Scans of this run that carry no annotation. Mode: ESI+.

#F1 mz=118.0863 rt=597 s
115.502:33 118.087:999

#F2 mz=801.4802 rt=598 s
164.116:46 190.031:56 199.132:125 221.117:104 330.073:53 405.222:109 419.236:130 603.356:125 617.346:58 778.877:58 779.492:78 798.508:70 799.498:46 801.472:999

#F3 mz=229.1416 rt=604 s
119.975:249 163.975:65 186.104:96 186.960:105 200.072:109 205.020:118 211.124:231 229.141:999

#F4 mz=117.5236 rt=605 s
89.057:999 94.945:411

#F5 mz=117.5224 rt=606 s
74.938:749 106.520:999

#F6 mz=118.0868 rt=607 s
76.933:83 118.088:999

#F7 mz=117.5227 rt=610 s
116.973:999 117.023:212 117.068:150 117.960:557 118.018:203

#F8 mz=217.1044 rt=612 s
80.948:123 90.978:54 151.939:79 158.967:92 174.944:59 176.956:54 217.104:999

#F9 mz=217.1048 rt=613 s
80.949:69 82.017:42 82.944:76 90.965:35 90.973:67 133.932:59 176.950:158 199.106:54 217.108:999

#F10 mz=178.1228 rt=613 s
117.092:49 119.016:47 119.050:126 145.977:41 153.935:66 178.124:999

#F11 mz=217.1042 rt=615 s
90.977:60 133.932:170 134.995:84 174.953:114 175.960:100 176.957:50 217.105:999

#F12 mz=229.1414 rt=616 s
142.991:105 143.104:140 163.970:77 165.969:80 184.890:35 186.958:54 189.115:89 211.124:96 212.118:57 215.110:67 229.142:999

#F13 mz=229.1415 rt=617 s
108.041:164 130.120:93 141.986:112 145.952:104 148.084:86 163.970:153 173.077:97 184.888:67 186.098:67 187.978:93 200.971:71 207.997:108 229.141:999

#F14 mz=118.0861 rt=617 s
76.933:46 118.086:999

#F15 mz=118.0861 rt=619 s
116.975:124 117.036:38 117.088:50 117.961:61 118.086:999 118.122:57

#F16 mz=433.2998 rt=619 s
143.017:137 154.992:102 175.037:105 178.998:105 182.998:105 197.009:124 213.999:89 214.987:223 229.003:385 232.996:102 281.108:191 307.810:99 431.232:146 433.300:999

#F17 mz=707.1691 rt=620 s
125.034:42 184.889:62 199.012:62 225.042:53 299.070:68 300.062:42 301.065:83 342.771:48 346.018:45 414.959:62 434.691:47 447.111:81 592.963:54 707.173:999

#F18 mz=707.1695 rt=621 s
89.059:27 129.106:28 149.045:32 168.034:47 285.016:37 301.039:32 322.884:29 355.069:28 374.089:39 404.756:34 447.121:81 574.606:30 705.494:39 707.167:999

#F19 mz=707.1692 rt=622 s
167.060:24 225.040:34 285.015:33 355.074:50 359.032:40 371.091:30 372.099:36 373.100:46 375.091:30 432.093:29 446.122:33 537.776:27 704.212:29 707.171:999

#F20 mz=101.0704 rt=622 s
98.007:119 101.071:999

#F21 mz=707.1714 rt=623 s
151.039:19 208.025:18 223.058:20 225.043:27 267.994:18 342.886:17 357.075:17 359.011:20 448.111:22 564.926:20 602.834:18 661.818:19 669.179:25 707.169:999

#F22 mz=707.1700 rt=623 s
231.014:28 287.008:23 301.058:22 355.081:23 356.066:45 357.084:51 374.098:28 388.973:23 446.119:23 488.823:23 540.738:26 567.138:25 705.483:39 707.170:999

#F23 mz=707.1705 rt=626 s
140.062:37 169.032:39 285.011:37 346.777:43 361.030:45 369.264:36 372.024:54 519.136:42 540.796:37 646.572:37 671.116:37 705.483:65 705.607:40 707.169:999

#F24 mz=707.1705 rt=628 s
147.052:65 151.050:59 184.895:117 285.814:61 356.076:65 371.086:69 388.218:65 400.893:65 446.717:65 470.758:63 623.576:89 658.778:74 704.225:80 707.170:999

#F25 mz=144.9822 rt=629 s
75.938:104 101.084:63 102.066:43 117.057:41 121.966:999 123.963:52 131.970:43 144.981:902

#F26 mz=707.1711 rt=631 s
184.075:105 184.890:72 284.037:67 289.132:67 354.109:72 372.103:105 401.001:72 432.479:90 457.917:74 641.273:85 700.717:90 703.892:67 705.181:79 707.169:999

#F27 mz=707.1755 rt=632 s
168.062:83 176.053:78 184.072:121 190.849:83 206.897:71 300.061:78 345.245:76 357.076:71 429.048:69 485.721:66 505.787:66 512.737:90 546.618:83 707.166:999

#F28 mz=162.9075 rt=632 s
103.001:145 116.968:107 123.090:117 124.075:168 127.974:121 162.907:999

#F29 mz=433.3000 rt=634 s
180.984:144 182.992:136 194.996:176 196.989:128 197.014:404 213.004:228 214.969:216 226.946:160 229.002:272 230.000:176 231.014:168 247.009:148 431.272:128 433.300:999

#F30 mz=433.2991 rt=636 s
151.022:141 176.969:154 178.994:145 210.988:300 214.988:191 226.952:304 229.000:336 231.012:159 232.998:209 267.087:118 283.098:136 320.082:141 388.112:123 433.301:999

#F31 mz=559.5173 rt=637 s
184.890:25 203.090:24 213.013:24 221.014:24 233.121:25 267.055:26 284.784:25 342.778:25 351.900:24 435.206:24 442.681:24 521.134:29 538.649:28 559.516:999

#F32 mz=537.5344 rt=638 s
171.061:33 281.299:114 282.281:999 283.284:241 299.272:31 299.308:241 300.311:41 319.855:29 332.988:29 358.798:38 427.286:33 507.817:28 535.379:30 537.540:575

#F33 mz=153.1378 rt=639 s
85.041:118 110.075:89 110.948:55 112.109:104 117.958:78 120.028:104 125.107:78 153.140:999

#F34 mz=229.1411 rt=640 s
118.979:95 144.082:118 159.096:95 163.960:236 186.990:54 187.174:118 188.972:177 206.970:86 229.143:999

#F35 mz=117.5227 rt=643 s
94.938:999 103.943:870

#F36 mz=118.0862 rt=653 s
105.023:66 118.087:999

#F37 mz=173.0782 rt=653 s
90.975:50 130.060:241 131.065:53 154.956:81 173.079:999

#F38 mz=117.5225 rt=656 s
89.010:700 92.949:549 103.958:999

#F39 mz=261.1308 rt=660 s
80.950:171 163.064:55 189.091:65 216.023:97 217.098:111 220.111:79 220.865:254 227.109:125 230.894:79 259.138:88 261.130:999

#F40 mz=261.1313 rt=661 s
80.947:147 119.093:52 132.989:152 172.010:100 217.159:95 220.864:224 228.893:67 238.872:100 245.158:114 258.883:90 259.121:262 261.128:999

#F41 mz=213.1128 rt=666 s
130.086:192 131.029:81 147.038:104 171.094:44 213.114:999

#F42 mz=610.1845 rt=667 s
186.026:87 239.092:159 252.881:82 267.008:90 281.048:131 285.015:175 286.017:98 287.267:103 355.066:336 356.073:139 373.070:87 419.996:110 577.132:167 610.182:999

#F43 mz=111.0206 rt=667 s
82.063:264 88.004:416 97.008:902 98.006:319 100.008:416 106.014:999

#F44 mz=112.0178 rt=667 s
78.930:74 83.062:115 88.003:90 89.002:48 97.009:829 98.006:74 100.014:183 105.995:67 106.016:999 107.011:125 109.016:166 110.016:96

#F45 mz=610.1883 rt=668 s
203.057:111 239.094:207 285.008:261 299.061:213 300.060:85 301.064:91 355.070:610 356.063:224 371.099:114 383.132:125 410.869:85 417.038:91 594.042:99 610.188:999

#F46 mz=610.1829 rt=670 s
184.886:119 187.154:113 239.092:151 285.010:339 299.054:217 300.064:206 344.978:153 355.072:831 356.069:272 357.066:125 371.105:136 373.089:156 418.987:180 610.184:999

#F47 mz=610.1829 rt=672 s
167.053:249 184.888:205 225.046:261 299.055:160 300.061:189 346.784:124 355.006:148 355.072:662 356.074:169 371.099:277 373.071:144 546.661:132 575.469:152 610.182:999

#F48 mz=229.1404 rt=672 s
90.986:73 132.991:85 148.090:53 156.076:51 163.992:47 165.058:67 169.003:76 181.949:47 181.977:53 184.892:89 186.984:69 188.978:85 220.121:45 229.141:999

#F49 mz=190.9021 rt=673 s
87.979:999 145.074:266 167.955:355 175.100:266 175.123:533 184.979:622 190.903:910

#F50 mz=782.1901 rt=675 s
184.076:188 223.029:51 223.068:70 225.059:46 299.063:50 300.065:41 351.017:39 360.033:39 430.885:43 479.029:41 613.500:42 647.432:43 778.605:50 782.186:999

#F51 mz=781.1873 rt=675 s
184.078:37 223.064:43 286.997:44 301.053:63 355.068:51 356.074:44 357.061:36 359.031:62 371.095:54 627.834:37 744.197:39 778.511:44 779.222:37 781.186:999

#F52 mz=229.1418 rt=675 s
119.973:54 149.093:44 163.968:124 182.893:66 184.885:52 188.981:24 189.116:42 206.921:48 214.129:64 227.082:52 229.142:999

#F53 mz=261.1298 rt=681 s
132.082:54 174.122:90 184.890:54 185.890:57 201.075:64 201.103:87 204.037:80 211.989:87 227.061:87 233.896:67 261.130:999

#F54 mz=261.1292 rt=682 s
80.946:76 90.976:111 165.101:149 184.888:59 206.118:69 228.894:62 231.133:69 231.988:80 239.001:59 261.130:999

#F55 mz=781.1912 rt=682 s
103.024:95 320.822:128 365.317:76 372.101:68 374.111:81 415.827:70 430.068:72 492.000:70 506.124:76 744.489:66 749.020:76 778.238:93 779.521:105 781.191:999

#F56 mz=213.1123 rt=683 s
135.970:51 145.044:51 149.938:62 171.133:65 174.126:59 213.113:999

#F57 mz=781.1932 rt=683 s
146.984:117 184.893:90 223.059:117 268.082:99 342.781:120 360.029:93 361.032:93 398.895:96 445.119:138 448.113:132 506.102:120 572.877:102 779.535:292 781.184:999

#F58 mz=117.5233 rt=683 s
95.949:999

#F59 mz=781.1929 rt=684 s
156.024:61 161.108:63 354.173:82 365.169:74 372.105:137 373.103:143 429.100:78 482.786:65 651.597:69 653.873:72 713.235:69 777.540:63 779.235:65 781.191:999

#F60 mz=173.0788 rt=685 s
130.062:205 131.044:48 134.066:58 142.041:79 145.070:94 151.941:84 154.068:72 155.109:46 169.953:51 173.080:999

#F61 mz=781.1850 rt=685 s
80.949:118 156.020:104 163.106:156 184.892:104 237.190:97 282.989:104 301.059:101 342.768:139 370.801:149 371.103:104 445.127:132 447.123:139 490.153:139 781.197:999

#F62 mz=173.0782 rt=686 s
124.027:85 130.040:223 130.058:92 131.997:42 146.070:78 173.077:999

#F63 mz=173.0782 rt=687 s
130.055:93 131.928:54 133.934:51 151.935:105 159.046:48 162.013:83 167.940:83 173.079:999

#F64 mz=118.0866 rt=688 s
80.938:62 118.086:999

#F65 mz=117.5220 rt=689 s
94.946:999

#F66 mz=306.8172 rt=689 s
80.947:333 82.946:147 111.002:90 138.905:193 141.038:97 142.081:107 158.966:100 212.236:104 236.951:107 238.901:118 293.173:125 304.980:118 305.156:999 305.307:286

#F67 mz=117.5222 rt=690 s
116.971:999 117.971:466 117.999:371

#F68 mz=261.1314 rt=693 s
82.944:139 91.978:106 128.062:74 157.063:61 164.117:139 167.047:197 172.989:156 174.067:139 216.066:53 218.858:111 220.864:135 229.894:86 230.046:78 261.133:999

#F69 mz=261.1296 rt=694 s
126.135:49 133.010:57 148.924:80 168.074:124 179.107:59 190.101:75 205.104:49 218.163:72 220.867:36 221.105:67 244.116:44 261.132:999

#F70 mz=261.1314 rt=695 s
80.950:218 124.084:87 162.977:60 176.061:94 179.111:84 184.913:50 206.078:74 228.888:54 233.140:90 243.043:77 259.112:67 261.133:999

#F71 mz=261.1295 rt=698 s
80.945:211 120.057:98 123.042:102 127.967:109 161.027:95 161.081:58 176.118:95 219.046:62 220.875:106 244.115:186 261.132:999

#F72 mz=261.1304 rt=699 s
80.947:55 82.877:77 90.980:75 157.037:69 177.111:72 210.873:75 234.071:55 239.999:83 244.090:50 261.131:999

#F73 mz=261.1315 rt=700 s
80.950:255 150.109:97 164.076:90 178.884:114 184.892:137 203.105:101 218.149:134 220.108:117 226.864:121 227.058:74 238.091:67 244.118:111 253.907:77 261.133:999

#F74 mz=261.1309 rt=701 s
76.979:121 90.977:149 162.067:81 165.075:72 171.005:117 190.079:173 194.007:81 203.124:97 204.094:117 216.955:105 220.864:72 245.153:121 259.187:133 261.133:999

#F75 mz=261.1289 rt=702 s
80.945:70 184.881:45 200.865:42 218.878:45 232.179:72 254.013:50 261.130:999

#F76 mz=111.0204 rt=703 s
82.936:58 87.003:124 88.004:570 88.025:89 96.009:161 97.009:748 99.001:117 100.011:374 106.015:999 107.013:264 108.009:72 109.018:591 109.075:62 111.021:127

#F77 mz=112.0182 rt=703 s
88.005:362 95.953:132 97.009:597 98.006:522 100.012:362 101.013:201 105.998:149 106.016:999 107.010:63 108.861:103 109.018:528 110.018:115

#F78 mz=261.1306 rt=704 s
194.009:62 204.078:74 214.098:40 218.905:72 220.867:55 234.997:57 238.009:47 261.130:999

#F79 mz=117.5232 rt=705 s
75.055:821 94.944:999

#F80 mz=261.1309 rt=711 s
80.947:77 107.967:62 137.081:47 186.074:83 193.972:47 194.014:50 196.001:56 218.112:62 219.124:62 227.053:68 233.897:77 261.131:999

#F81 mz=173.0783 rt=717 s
84.081:46 90.932:59 130.025:42 130.060:194 173.077:999

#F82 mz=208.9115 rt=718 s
80.948:474 82.944:792 108.041:181 141.089:192 148.931:122 150.064:651 150.096:166 151.046:285 164.007:111 166.093:196 167.094:174 168.077:999 190.099:122 207.118:152

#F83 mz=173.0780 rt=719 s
130.060:109 131.067:92 149.939:30 160.100:42 173.080:999

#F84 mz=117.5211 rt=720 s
76.931:999

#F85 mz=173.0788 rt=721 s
130.059:137 131.064:89 131.928:40 147.087:32 151.937:56 157.078:40 173.079:999

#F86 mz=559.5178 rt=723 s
158.965:14 166.926:20 184.885:28 201.043:16 218.935:17 272.033:16 284.809:16 300.831:14 342.761:20 352.817:33 368.380:16 519.750:14 556.242:14 559.516:999

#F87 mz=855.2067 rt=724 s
149.138:45 223.065:79 225.040:44 268.002:49 285.015:94 286.008:45 299.061:94 361.028:50 371.107:56 372.098:77 373.099:63 429.093:73 430.088:120 855.209:999

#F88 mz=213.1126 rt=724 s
130.088:101 146.085:83 154.054:101 169.067:69 173.097:90 185.074:76 213.113:999

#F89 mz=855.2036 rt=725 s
223.060:90 301.059:140 355.070:96 356.075:269 357.067:179 359.022:88 360.032:144 371.102:100 373.094:192 851.764:88 852.242:111 853.553:94 853.626:103 855.207:999

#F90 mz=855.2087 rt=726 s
285.008:89 342.772:80 355.067:132 356.071:75 371.097:94 429.084:90 446.117:62 559.530:129 560.521:96 572.644:65 852.175:67 852.245:89 853.264:102 855.202:999

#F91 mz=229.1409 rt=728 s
82.065:31 119.978:107 124.085:45 145.950:37 148.089:48 149.084:31 149.958:34 182.901:35 186.980:61 188.979:34 189.111:87 191.076:34 211.121:63 229.140:999

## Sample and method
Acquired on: maXis
This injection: run type: blank
Study: CalTech murine model autism study
Tags: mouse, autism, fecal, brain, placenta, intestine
